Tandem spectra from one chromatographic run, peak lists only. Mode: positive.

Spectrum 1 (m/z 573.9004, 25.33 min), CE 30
60.087 601
62.977 575
69.979 770
82.949 799
112.018 650
146.040 696
224.228 715
302.284 706
408.790 712
426.800 999

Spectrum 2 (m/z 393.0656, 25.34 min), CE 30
57.071 113
58.074 32
71.086 150
72.090 37
90.978 20
105.858 22
114.124 27
149.024 999
150.027 547
151.029 118
167.034 101
168.038 39
168.114 21
191.070 39
192.075 34
209.082 47
210.085 40
248.914 29
266.925 44
308.902 48
390.156 22

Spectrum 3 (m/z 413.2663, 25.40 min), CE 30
90.977 364
251.003 767
269.014 999
311.057 391
413.269 393

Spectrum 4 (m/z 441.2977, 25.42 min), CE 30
99.017 202
131.080 158
419.025 188
441.295 999

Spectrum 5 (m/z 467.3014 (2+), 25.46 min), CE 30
73.029 74
73.065 27
80.055 124
87.045 167
89.061 999
90.064 36
91.592 99
102.068 94
107.071 40
124.081 75
131.071 68
133.086 803
134.090 25
149.118 62
155.099 37
159.817 27
175.096 39
177.112 227
199.126 34
221.138 76
835.117 29
885.458 33

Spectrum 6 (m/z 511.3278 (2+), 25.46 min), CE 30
73.029 122
80.348 58
87.045 172
89.060 999
91.593 339
102.068 98
105.556 71
105.563 72
110.753 65
124.080 96
133.086 965
144.276 64
158.144 79
177.113 341
221.139 98
236.001 65
238.499 73
241.213 66
275.991 64
393.472 76
469.663 77

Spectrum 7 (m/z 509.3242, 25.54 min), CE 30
78.908 724
105.872 999
209.145 953
251.254 931
397.277 984
423.429 911

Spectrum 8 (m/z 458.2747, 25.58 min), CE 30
87.031 820
204.786 854
209.789 938
420.291 999

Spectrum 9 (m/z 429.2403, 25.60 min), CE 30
60.083 911
234.061 999
240.797 981
275.239 984

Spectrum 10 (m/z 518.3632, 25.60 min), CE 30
55.935 220
108.959 164
124.013 160
181.085 240
191.845 162
223.049 265
357.207 999
375.219 275
399.260 205
401.374 173
432.658 167

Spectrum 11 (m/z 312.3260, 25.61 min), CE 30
57.071 62
66.081 64
67.014 66
91.055 312
149.024 148
193.930 81
224.945 73
265.914 79
312.326 999

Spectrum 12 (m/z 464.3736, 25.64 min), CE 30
91.058 462
219.920 211
359.025 266
360.032 248
361.025 999
401.262 292

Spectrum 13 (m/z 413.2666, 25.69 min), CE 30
251.003 457
259.844 369
269.015 999
301.140 451
413.265 473

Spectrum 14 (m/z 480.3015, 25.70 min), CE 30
59.975 73
74.942 78
81.960 85
339.199 192
357.209 999
358.212 140
365.233 98
375.220 361
399.254 239

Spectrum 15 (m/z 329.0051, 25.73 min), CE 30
57.071 50
65.999 21
74.047 24
90.977 39
98.985 999
109.102 24
159.042 131
174.993 92
176.990 48
184.970 249
227.017 50

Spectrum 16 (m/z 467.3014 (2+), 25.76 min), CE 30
73.029 124
73.066 28
80.055 108
87.045 138
89.061 999
90.063 29
91.590 47
91.596 53
102.068 82
107.071 54
124.081 58
131.071 35
133.086 767
134.090 28
146.094 32
149.118 97
155.100 64
164.105 39
177.113 279
199.126 69
221.139 49
576.411 28

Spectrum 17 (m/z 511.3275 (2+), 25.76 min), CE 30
72.724 56
73.029 92
74.754 53
75.121 59
87.045 170
89.061 999
91.592 118
92.271 56
101.826 66
102.068 136
131.707 70
133.086 889
155.100 74
175.046 62
177.112 240
322.227 70
332.090 69
989.113 87

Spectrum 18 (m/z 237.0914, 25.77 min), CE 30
70.958 51
88.969 52
90.948 53
97.008 330
106.993 494
111.024 78
111.985 130
113.964 72
125.003 999
130.979 104
131.086 54
134.987 331
149.024 183
152.998 632
156.011 98
167.050 207
172.043 51
174.021 126
177.034 149
179.144 118
195.045 97
237.091 49

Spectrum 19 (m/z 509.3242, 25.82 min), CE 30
55.012 719
71.026 779
167.140 920
265.880 999
288.008 838
394.370 796
397.981 871
442.251 844

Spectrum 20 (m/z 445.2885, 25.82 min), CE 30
73.029 198
73.033 32
80.055 179
87.045 146
87.081 40
89.061 999
90.064 48
91.058 62
102.068 110
107.071 38
124.081 136
133.086 723
149.953 41
155.099 88
167.056 55
176.099 44
177.112 217
337.704 38
359.030 78
360.027 41

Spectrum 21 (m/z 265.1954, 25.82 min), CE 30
57.071 55
59.050 120
78.998 139
84.961 900
87.045 102
90.977 57
97.008 999
102.971 223
127.073 738
128.057 53
135.003 84
139.055 299
139.073 674
145.017 149
149.024 132
163.029 602
181.039 65
181.101 60
205.075 131
219.171 59
225.103 78

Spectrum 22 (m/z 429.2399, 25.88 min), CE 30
63.005 921
168.904 999
205.030 836
290.190 945

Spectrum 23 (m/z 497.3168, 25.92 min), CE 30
392.267 132
397.440 98
409.274 209
410.273 999
411.278 260
438.265 244
452.320 251
480.416 98

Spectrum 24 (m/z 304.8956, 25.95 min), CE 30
69.071 294
70.074 21
111.117 999
112.121 114
199.170 63

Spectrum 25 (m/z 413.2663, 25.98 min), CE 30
117.998 261
120.112 288
251.004 920
269.015 999
301.143 397
311.061 361

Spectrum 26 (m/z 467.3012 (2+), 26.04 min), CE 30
73.029 118
73.066 47
80.055 102
87.045 105
89.061 999
91.595 96
102.068 116
115.076 30
124.081 87
131.071 54
133.086 804
134.090 57
146.093 43
149.118 69
155.100 83
177.112 317
178.117 35
221.138 68
260.815 35
283.176 52
409.877 36
788.691 38

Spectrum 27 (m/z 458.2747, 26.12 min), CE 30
62.708 321
74.153 327
91.592 999
119.491 404
135.805 453
181.857 405

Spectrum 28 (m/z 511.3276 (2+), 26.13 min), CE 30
71.612 67
73.029 92
80.055 85
87.045 185
89.061 999
91.591 234
102.068 123
111.583 66
133.086 646
149.118 83
158.766 83
169.937 67
175.982 91
177.112 210
201.285 71
350.673 70
361.685 68
494.571 72

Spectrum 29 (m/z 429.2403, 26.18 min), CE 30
50.918 530
54.906 539
65.937 579
73.957 592
90.978 999
177.918 744
186.129 883

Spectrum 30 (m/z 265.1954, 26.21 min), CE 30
59.050 109
71.940 40
78.998 149
84.961 999
87.045 65
90.977 155
97.008 981
101.060 53
102.971 161
127.073 659
138.904 51
139.055 269
139.073 696
144.016 46
145.017 180
149.024 136
163.028 556
181.039 109
188.840 46
205.075 136
205.200 47

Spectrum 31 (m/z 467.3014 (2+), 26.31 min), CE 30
73.029 67
80.055 127
87.045 125
89.060 999
91.593 109
102.068 118
107.071 38
113.060 32
117.091 41
124.081 123
131.070 57
133.086 720
134.090 61
149.118 56
155.099 57
164.104 36
177.112 293
199.126 37
221.139 71
239.149 41
283.177 57
511.758 34

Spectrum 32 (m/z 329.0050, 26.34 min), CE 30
90.977 45
98.985 999
159.042 76
170.808 22
174.993 72
176.990 31
184.970 210
207.936 21
227.017 67

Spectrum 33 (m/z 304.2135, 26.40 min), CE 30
69.071 292
71.050 20
111.117 999
112.121 82
199.170 67

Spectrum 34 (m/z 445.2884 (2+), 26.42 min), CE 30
73.029 114
73.066 60
80.055 139
87.045 167
89.060 999
91.593 107
102.068 163
124.081 75
133.086 789
134.090 54
147.159 42
149.118 55
155.100 110
157.230 41
177.112 238
201.980 47
219.124 42
221.138 51
239.151 42
246.259 45
313.077 55
359.028 58

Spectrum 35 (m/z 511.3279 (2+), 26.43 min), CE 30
73.029 128
80.055 147
87.044 92
89.061 999
91.594 304
99.455 72
102.068 132
124.081 92
128.809 66
131.070 79
133.086 861
146.094 123
155.314 70
177.112 329
221.137 85
230.530 85
271.983 80
613.411 85
869.151 99

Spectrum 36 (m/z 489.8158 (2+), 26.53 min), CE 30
73.029 64
80.055 122
87.045 161
89.061 999
90.064 70
91.593 97
102.068 75
124.081 72
131.071 92
133.086 767
134.090 54
149.117 68
151.730 45
177.112 286
209.416 45
221.139 89
226.670 43
275.504 45
327.252 84
328.256 163
337.845 43
836.881 51

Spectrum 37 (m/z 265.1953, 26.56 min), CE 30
59.050 98
71.005 32
78.998 126
84.960 780
87.045 38
90.977 66
97.008 999
102.971 154
112.897 44
120.981 36
127.073 568
135.003 75
139.056 216
139.073 593
145.017 131
149.024 123
163.028 396
181.038 61
181.102 53
196.880 53
205.075 162
225.104 66

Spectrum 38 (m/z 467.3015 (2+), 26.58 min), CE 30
73.029 107
80.056 134
87.045 140
89.061 999
90.064 52
91.593 102
102.068 91
107.071 39
124.081 97
131.070 51
133.086 852
134.090 33
149.117 59
155.100 86
164.104 37
177.112 288
221.140 64
299.025 31
374.177 32
691.032 36
693.953 39
719.240 31

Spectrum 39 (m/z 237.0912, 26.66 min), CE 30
78.998 62
87.045 46
97.008 232
106.993 500
111.024 56
111.985 99
113.964 46
125.003 999
130.979 80
134.987 301
139.055 45
148.990 51
149.024 234
149.038 42
152.998 733
156.011 46
159.118 53
167.050 233
174.021 55
177.034 143
179.144 95
195.045 99

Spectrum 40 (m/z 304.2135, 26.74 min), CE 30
69.071 286
111.117 999
112.121 78
199.170 71

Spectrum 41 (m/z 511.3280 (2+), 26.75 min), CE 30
73.029 134
80.055 108
85.315 84
87.045 122
89.061 999
91.592 384
112.896 80
130.983 90
133.086 691
133.877 86
157.192 80
159.700 78
161.850 95
167.644 86
177.113 234
199.127 80
221.138 106
318.626 83
419.571 83
502.014 101
816.026 99
1006.824 97

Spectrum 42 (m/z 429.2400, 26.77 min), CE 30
50.216 412
52.665 368
55.694 429
69.816 585
75.871 475
80.470 421
91.594 999
152.611 590

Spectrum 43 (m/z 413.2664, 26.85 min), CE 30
60.045 643
106.877 228
203.111 249
251.003 596
269.015 999
301.141 310
308.830 259
311.063 452
396.420 964
413.267 480

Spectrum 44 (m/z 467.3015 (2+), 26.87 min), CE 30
73.029 83
80.055 128
85.813 29
87.045 127
89.061 999
90.063 33
91.595 91
102.068 78
124.081 86
131.071 32
133.086 827
134.089 29
149.117 71
155.100 88
164.105 48
177.113 321
221.138 97
230.543 28
283.175 31
328.302 32
337.864 34
545.356 29

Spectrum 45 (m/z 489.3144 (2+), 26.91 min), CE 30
73.029 115
73.066 38
80.055 81
87.045 169
89.061 999
90.064 75
91.591 117
102.068 121
133.086 744
134.090 44
149.118 54
155.100 64
164.105 42
177.112 226
215.361 39
221.139 62
327.254 196
328.256 102
376.897 37
603.659 40
617.241 44
796.536 38

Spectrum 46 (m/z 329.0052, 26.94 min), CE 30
92.078 22
98.985 999
144.116 22
159.042 85
159.855 22
173.055 22
174.993 90
176.989 29
184.970 207
227.018 51
239.097 37
257.160 28

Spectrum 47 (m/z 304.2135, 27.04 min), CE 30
69.071 295
111.117 999
112.121 81
199.170 69

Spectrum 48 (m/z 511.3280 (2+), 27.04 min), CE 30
73.029 108
73.787 80
80.056 83
87.045 193
89.061 999
91.592 203
91.597 84
92.362 83
102.068 170
111.072 81
131.071 128
131.848 82
133.086 891
152.865 87
177.113 271
218.012 81
310.204 85
316.439 100
352.641 82
463.472 104
501.441 83
791.843 105

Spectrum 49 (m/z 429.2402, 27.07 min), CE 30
51.884 467
54.421 462
63.259 478
79.535 611
79.850 561
88.275 595
90.977 780
91.591 999
91.596 605
92.791 559
135.916 571
327.077 965

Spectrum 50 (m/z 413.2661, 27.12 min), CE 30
70.903 222
251.004 999
269.015 839
301.141 552
311.059 395
366.899 311
409.900 321
413.267 482

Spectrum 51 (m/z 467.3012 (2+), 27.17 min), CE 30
73.029 138
80.055 162
86.690 30
87.045 110
89.061 999
90.064 51
91.594 104
102.068 164
103.968 30
117.091 34
124.081 132
133.086 767
134.089 43
149.118 85
155.100 90
159.645 31
177.112 332
199.124 36
221.139 73
283.176 36
617.826 35
818.568 36

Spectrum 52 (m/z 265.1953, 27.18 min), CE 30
59.050 100
78.998 126
84.961 796
87.045 56
97.008 999
102.971 131
127.073 554
130.980 48
135.003 66
139.056 249
139.073 617
140.058 50
145.017 166
149.024 165
149.827 41
163.028 468
181.039 58
181.102 118
205.075 146

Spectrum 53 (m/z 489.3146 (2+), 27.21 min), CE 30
73.029 78
80.055 125
87.045 111
88.125 38
89.060 999
90.064 39
91.592 108
102.068 165
124.081 96
133.086 881
146.094 55
149.117 71
155.099 68
177.112 325
199.125 54
221.139 95
327.254 194
328.257 86
359.017 41
581.778 44
658.902 41
766.934 43

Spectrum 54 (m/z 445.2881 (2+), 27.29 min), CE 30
70.291 44
73.029 62
80.055 173
87.045 153
89.061 999
91.058 71
91.591 107
101.087 41
102.068 126
107.071 43
124.081 84
133.086 757
134.090 66
149.117 58
155.101 85
167.057 48
177.113 241
199.126 57
221.138 56
228.938 41
359.028 115
752.698 47

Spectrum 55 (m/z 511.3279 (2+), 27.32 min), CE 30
73.029 71
73.604 78
78.896 82
80.055 83
87.045 119
89.061 999
91.591 281
102.068 117
103.389 97
108.456 80
118.248 83
124.456 87
133.086 985
146.291 93
155.100 136
177.113 330
249.962 83
263.261 92
269.832 93
349.168 84
447.519 95
488.947 92

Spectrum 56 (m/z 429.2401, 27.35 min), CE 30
50.951 610
90.978 938
187.946 854
327.081 999

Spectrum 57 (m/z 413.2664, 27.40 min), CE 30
55.291 237
58.852 281
84.685 256
91.592 691
93.655 305
169.202 287
230.662 326
251.003 849
269.015 999

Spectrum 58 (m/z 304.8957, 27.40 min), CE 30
69.071 301
70.074 21
71.050 21
111.117 999
112.121 120
199.170 67

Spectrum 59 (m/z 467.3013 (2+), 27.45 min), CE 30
73.029 127
73.066 30
80.055 100
87.045 138
89.061 999
90.063 33
90.978 38
91.593 81
102.068 160
107.071 53
123.214 30
124.081 107
133.086 797
133.589 36
134.089 47
149.118 44
155.099 85
177.112 247
201.431 31
221.139 69
591.762 32
654.576 32

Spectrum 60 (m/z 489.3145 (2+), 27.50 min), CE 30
73.029 111
73.066 44
80.055 107
87.045 135
89.060 999
90.064 56
91.594 95
102.068 87
124.081 87
131.070 40
133.086 613
146.095 52
149.117 73
155.100 46
177.112 235
221.138 88
261.443 34
274.055 35
327.253 231
328.257 97
426.135 33
466.160 37

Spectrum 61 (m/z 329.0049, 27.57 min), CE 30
90.977 66
98.985 999
116.994 28
159.042 65
160.916 24
174.993 127
176.990 58
184.969 183
227.016 49
241.198 24

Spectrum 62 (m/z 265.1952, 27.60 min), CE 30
59.050 127
78.998 136
84.960 999
87.045 83
90.978 79
97.008 922
97.890 41
102.971 189
112.896 55
127.073 623
128.057 57
135.004 87
139.055 308
139.073 593
145.018 209
149.024 118
163.028 545
181.037 43
181.103 49
205.076 171
225.103 68

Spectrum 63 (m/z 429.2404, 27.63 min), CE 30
66.054 775
73.060 816
90.978 955
108.087 790
137.044 769
223.996 858
237.188 999
302.362 948
327.754 920

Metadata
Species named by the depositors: Reticulitermes speratus
MS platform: Q Exactive
Sample: organism: Reticulitermes speratus; tissue: Primary king midgut content; sex: male
